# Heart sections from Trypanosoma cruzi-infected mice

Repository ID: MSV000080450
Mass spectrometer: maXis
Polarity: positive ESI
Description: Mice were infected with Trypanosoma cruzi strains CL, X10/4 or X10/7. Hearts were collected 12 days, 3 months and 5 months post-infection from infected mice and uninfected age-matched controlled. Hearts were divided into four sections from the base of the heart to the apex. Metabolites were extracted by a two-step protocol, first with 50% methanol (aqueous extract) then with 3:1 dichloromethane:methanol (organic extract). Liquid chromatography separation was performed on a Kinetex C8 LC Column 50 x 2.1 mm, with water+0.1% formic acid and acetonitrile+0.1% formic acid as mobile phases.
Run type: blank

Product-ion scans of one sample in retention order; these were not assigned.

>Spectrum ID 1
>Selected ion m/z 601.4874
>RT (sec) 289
#mass	abundance
79.0528	9.4
164.9886	16.1
179.0044	9.0
179.9987	11.2
180.9848	17.7
182.9933	17.4
194.9969	53.0
195.9965	8.8
196.9819	12.9
197.0137	100.0
198.0116	23.0
198.9959	19.1
211.9884	13.8
213.0071	82.2
214.0027	18.6
214.9880	76.9
215.9852	10.0
217.0028	27.8
229.0039	70.4
229.9983	11.3
231.0203	25.5
232.9971	47.3
247.0132	65.9
249.0016	11.3
267.0892	9.8
281.1104	11.6
283.0862	14.5
601.4874	60.7
//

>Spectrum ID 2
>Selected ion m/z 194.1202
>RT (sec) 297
#mass	abundance
95.0475	10.2
107.0501	100.0
108.0772	11.8
113.0166	5.1
121.0756	13.4
133.0732	12.2
135.0437	94.9
151.1200	15.7
153.0361	11.0
175.0916	16.5
194.1185	37.4
//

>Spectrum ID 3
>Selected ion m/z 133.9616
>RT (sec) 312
#mass	abundance
74.9379	25.8
81.0698	7.4
82.9397	10.8
91.0404	8.2
91.0578	15.0
92.9045	10.5
92.9550	9.9
99.0059	12.5
100.9494	8.8
105.0371	9.4
105.9567	9.1
108.0131	9.4
108.0605	10.2
110.9628	9.6
115.9647	10.2
123.9668	100.0
//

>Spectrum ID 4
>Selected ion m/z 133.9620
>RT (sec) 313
#mass	abundance
74.9396	16.0
77.0379	8.8
80.0575	11.4
89.0069	19.3
89.0360	8.2
92.0539	11.4
92.9485	6.9
93.0475	15.4
93.0835	8.5
100.9455	3.6
107.0125	11.1
108.0148	25.8
108.0611	10.8
109.0129	9.5
110.9629	9.5
116.9711	6.5
118.9692	9.5
119.0361	9.5
122.9713	19.6
123.9644	100.0
//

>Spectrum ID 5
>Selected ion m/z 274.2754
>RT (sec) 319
#mass	abundance
77.0403	33.8
81.0701	42.6
88.0763	100.0
89.0794	50.0
106.0881	41.2
131.0882	76.4
155.9759	35.3
159.0907	38.2
175.0204	26.5
176.1482	42.6
188.1507	48.5
190.1642	29.4
213.2225	36.8
229.1343	47.1
231.1436	35.3
234.9010	57.4
//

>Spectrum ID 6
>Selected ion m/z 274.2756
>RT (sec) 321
#mass	abundance
86.0964	10.7
89.0812	3.6
97.0277	10.4
106.0886	6.6
124.0852	6.6
126.9291	8.1
127.0426	13.7
128.0627	8.1
131.9493	3.3
190.1058	7.5
204.1012	11.9
212.2355	11.3
251.8616	5.7
255.2501	6.3
256.2696	9.9
274.2788	100.0
//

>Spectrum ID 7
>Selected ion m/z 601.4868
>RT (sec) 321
#mass	abundance
164.9858	23.9
179.0025	26.4
180.9803	19.7
181.9832	13.0
194.9955	31.3
196.9753	30.6
197.0134	100.0
198.0143	18.8
198.9915	58.9
210.9915	12.2
213.0059	88.2
214.0112	11.5
214.9865	35.1
215.9840	15.0
217.0012	24.8
217.9981	7.9
229.0032	98.4
231.0164	26.4
232.0076	8.0
232.9970	28.3
247.0128	35.0
248.0197	7.7
248.9960	7.0
267.0894	15.2
283.0843	8.3
301.0967	6.9
391.2887	6.7
601.4868	59.0
//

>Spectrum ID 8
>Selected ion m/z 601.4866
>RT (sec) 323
#mass	abundance
79.0551	7.6
164.9864	11.4
179.0011	31.5
180.9803	16.4
194.9976	34.0
195.9987	7.8
197.0134	84.7
198.0124	13.9
198.9931	51.3
199.9930	9.6
210.9900	25.0
213.0110	65.3
214.9866	39.2
215.0300	16.6
215.9896	8.0
217.0015	26.0
229.0018	100.0
229.2264	7.6
230.0018	13.9
230.9926	17.1
231.0162	25.2
232.0209	10.0
232.9986	59.3
233.9996	11.6
247.0157	50.3
266.0787	7.4
267.0980	9.1
601.4857	53.0
//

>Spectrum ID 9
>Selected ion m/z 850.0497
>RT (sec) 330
#mass	abundance
83.0879	8.9
91.0595	8.8
123.1170	24.7
135.1162	7.1
175.9888	16.5
182.9757	6.3
184.0746	5.7
225.0437	8.2
234.9684	5.0
245.9369	8.6
266.9325	5.4
319.9344	14.1
391.9375	5.0
431.9510	10.3
439.9957	5.7
543.9612	6.5
547.4631	5.4
563.9564	9.4
575.4889	6.4
655.9669	8.2
675.9819	24.5
693.9949	6.2
780.7572	9.2
780.7898	8.4
781.7667	12.5
807.9958	100.0
809.0115	12.6
850.0543	9.4
//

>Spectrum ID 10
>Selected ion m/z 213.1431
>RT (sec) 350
#mass	abundance
77.0053	19.5
83.0700	10.5
95.0503	10.8
97.1015	10.5
100.0238	8.1
107.0540	11.1
108.0937	6.2
111.0390	13.3
113.0184	44.9
113.0345	25.7
116.1111	9.6
118.0311	8.1
119.0612	7.4
126.0683	12.4
129.0496	100.0
130.0521	10.5
145.0449	36.5
146.0485	10.2
147.0653	14.6
155.0703	9.0
169.0928	11.8
170.0610	8.1
172.0864	12.7
179.1010	12.1
195.0899	9.9
195.1353	35.9
196.1358	18.3
213.1434	49.5
//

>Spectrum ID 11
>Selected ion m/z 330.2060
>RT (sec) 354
#mass	abundance
83.0625	15.0
96.0826	13.5
107.0611	19.5
111.0814	17.0
116.9869	22.0
118.0660	12.0
124.0859	100.0
137.0992	13.5
139.1216	21.5
148.0896	47.0
149.1422	9.5
155.0182	11.5
157.0996	13.5
165.1168	63.0
166.1236	17.0
167.0643	18.0
169.0769	18.0
189.1529	11.0
190.0900	17.0
207.1283	62.0
217.1968	13.5
238.1323	17.5
265.0330	10.0
265.2559	10.0
313.3225	13.5
314.2502	13.0
//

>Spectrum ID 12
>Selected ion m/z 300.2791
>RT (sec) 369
#mass	abundance
81.0650	23.1
91.0702	15.1
108.0786	14.6
116.9700	27.6
127.0744	46.7
134.0716	16.1
140.1472	52.2
141.1428	16.6
148.9835	14.6
150.0054	17.6
150.1142	16.6
153.0876	15.1
160.1122	15.6
163.0763	15.6
166.1614	17.6
170.9973	25.6
192.1639	30.2
209.1226	19.1
209.1507	71.3
219.1361	24.6
235.1669	100.0
238.0537	16.6
244.2067	20.1
258.1724	18.6
261.1863	33.2
275.2032	29.2
282.2854	18.1
300.2820	60.3
//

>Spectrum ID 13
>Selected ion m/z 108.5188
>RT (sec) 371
#mass	abundance
77.0010	13.0
79.0018	9.8
86.0094	19.4
87.0048	100.0
88.0052	58.8
89.9517	10.6
95.0149	21.5
95.9940	10.1
96.0101	41.2
97.0109	8.5
97.9527	18.6
98.0082	24.5
100.9461	9.0
106.0158	17.3
106.0391	6.6
106.1352	5.3
107.0124	24.2
//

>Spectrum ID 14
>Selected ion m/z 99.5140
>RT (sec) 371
#mass	abundance
74.9379	14.5
78.0022	16.2
83.0873	11.0
86.0011	17.5
87.0074	100.0
88.0049	59.2
90.9508	13.2
92.9500	26.3
94.9322	14.0
96.0116	14.9
97.0104	93.4
98.0086	48.7
//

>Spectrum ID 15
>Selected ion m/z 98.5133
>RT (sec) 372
#mass	abundance
75.9362	3.8
77.9986	5.5
83.9280	7.6
86.0098	9.4
87.0052	100.0
87.9389	6.2
88.0057	34.3
89.9396	2.7
90.8924	2.9
90.9492	48.4
91.9501	3.5
92.9509	6.6
93.9570	4.2
94.0105	5.0
95.0125	6.0
96.0105	52.6
97.0099	24.2
//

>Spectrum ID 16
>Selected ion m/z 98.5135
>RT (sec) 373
#mass	abundance
74.9400	2.7
74.9563	2.7
77.9984	2.8
84.0052	3.2
86.0067	5.9
87.0057	82.6
88.0049	10.2
88.9541	3.1
90.9486	47.0
90.9954	1.6
91.9561	3.0
92.9502	2.4
95.0117	4.0
96.0105	100.0
96.0983	1.7
97.0112	40.6
//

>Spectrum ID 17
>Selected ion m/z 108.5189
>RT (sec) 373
#mass	abundance
77.0015	1.8
77.9999	2.5
86.0082	30.5
87.0055	95.5
88.0051	2.6
88.0592	1.0
88.9529	1.3
90.9475	8.9
94.9864	1.0
95.0129	19.7
96.0106	100.0
96.1235	1.5
97.0137	2.0
97.9529	2.4
99.9501	12.9
100.9543	1.2
101.0214	1.7
104.0187	1.7
105.0149	11.6
106.9657	7.5
//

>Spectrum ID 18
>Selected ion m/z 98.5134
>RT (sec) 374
#mass	abundance
74.9447	1.9
74.9532	2.2
75.0009	2.3
77.9990	6.2
84.0047	4.8
84.9449	2.0
86.0084	8.8
87.0053	88.4
88.0059	4.2
88.9537	6.2
90.9485	51.2
92.9493	3.6
95.0133	5.2
96.0105	100.0
97.0101	17.9
//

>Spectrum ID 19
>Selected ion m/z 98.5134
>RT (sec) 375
#mass	abundance
74.9378	4.0
74.9543	2.2
77.9993	6.4
84.0047	4.9
85.0048	3.5
86.0077	4.8
87.0056	100.0
88.0048	6.6
88.9548	1.8
90.9489	56.5
91.9508	3.3
92.9498	2.6
95.0133	7.9
96.0109	80.8
97.0109	21.4
//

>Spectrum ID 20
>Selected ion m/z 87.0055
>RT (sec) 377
#mass	abundance
75.4960	48.6
77.9984	45.8
83.5050	69.4
84.5001	88.8
87.0042	100.0
//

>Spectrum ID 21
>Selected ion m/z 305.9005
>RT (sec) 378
#mass	abundance
113.9623	12.7
118.9430	27.0
162.8846	14.8
172.8647	12.7
173.8775	15.3
177.8691	40.4
179.8786	42.0
180.8884	33.7
187.8698	13.0
189.8787	20.2
190.8757	23.1
194.9037	15.8
196.9051	16.3
197.8943	22.8
198.8991	60.6
199.8731	16.3
201.8669	18.7
208.8866	41.2
213.8861	61.1
215.9008	75.1
220.8861	14.0
226.8947	100.0
227.8929	13.2
235.8714	15.0
253.8838	61.1
264.8749	30.3
282.8828	14.0
284.8822	15.5
//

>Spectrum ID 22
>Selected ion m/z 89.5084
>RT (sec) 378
#mass	abundance
75.9981	2.4
77.9995	9.6
81.9383	4.2
84.0053	7.4
85.0048	3.9
86.0084	12.4
87.0057	100.0
88.0055	2.4
//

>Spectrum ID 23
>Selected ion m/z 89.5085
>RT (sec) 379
#mass	abundance
74.9998	4.6
78.0007	8.9
81.9400	2.8
84.0023	3.5
85.0028	7.4
86.0074	9.3
87.0054	100.0
88.0058	2.4
//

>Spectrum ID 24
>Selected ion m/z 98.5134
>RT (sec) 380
#mass	abundance
74.9427	1.2
74.9512	1.4
78.0001	3.5
84.0041	1.5
86.0082	4.2
87.0054	100.0
88.0066	7.1
88.9531	3.4
90.9485	49.0
92.9496	1.5
94.0096	1.7
95.0124	2.4
96.0107	70.3
97.0109	15.6
//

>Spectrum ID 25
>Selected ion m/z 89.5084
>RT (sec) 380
#mass	abundance
74.9980	1.6
75.9985	3.6
78.0006	5.1
84.0040	1.9
85.0041	3.2
86.0078	5.8
87.0060	100.0
88.0077	2.0
//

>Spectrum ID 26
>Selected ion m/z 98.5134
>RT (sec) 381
#mass	abundance
78.0016	4.1
84.0056	2.0
85.0042	1.7
85.9527	1.4
86.0072	4.5
87.0057	100.0
88.0052	3.5
88.9537	6.8
89.9513	1.7
90.9490	47.6
91.9525	2.6
92.0677	1.2
94.0108	1.3
95.0129	3.8
96.0106	91.0
97.0104	11.0
//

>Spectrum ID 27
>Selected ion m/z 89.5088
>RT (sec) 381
#mass	abundance
75.9983	2.5
78.0003	6.4
81.9386	2.7
84.0054	2.0
85.0042	3.8
86.0082	5.7
87.0053	100.0
//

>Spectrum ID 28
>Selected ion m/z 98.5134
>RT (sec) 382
#mass	abundance
74.9394	3.1
74.9549	1.7
77.9995	9.0
85.0034	3.0
86.0081	4.8
87.0054	100.0
87.1029	1.4
87.9497	1.4
88.0053	2.7
88.9520	3.1
89.9648	2.1
90.9487	53.1
93.9556	1.4
95.0136	5.4
96.0108	86.6
97.0117	18.1
//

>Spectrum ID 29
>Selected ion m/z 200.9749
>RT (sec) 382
#mass	abundance
89.9430	43.0
90.9496	100.0
95.9729	13.4
96.9415	25.5
98.9679	14.3
102.9500	19.9
107.9530	19.3
108.9583	42.4
114.9402	17.4
114.9737	15.6
115.9298	15.9
115.9808	15.9
116.9748	34.0
117.9363	38.3
128.9522	97.2
130.9668	16.8
131.9744	48.0
132.9641	48.3
135.9450	34.0
136.9539	13.4
141.9707	26.8
146.9628	74.8
149.9864	58.3
153.9590	42.7
154.9734	13.7
155.9759	45.8
158.9596	15.6
177.9563	19.6
//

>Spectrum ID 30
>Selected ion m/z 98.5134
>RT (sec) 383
#mass	abundance
77.9999	6.2
84.0023	4.1
85.0042	3.3
86.0072	4.1
87.0055	91.8
88.0065	1.2
88.9539	1.7
90.9488	41.2
91.9510	2.8
95.0137	3.8
96.0106	100.0
97.0105	13.7
//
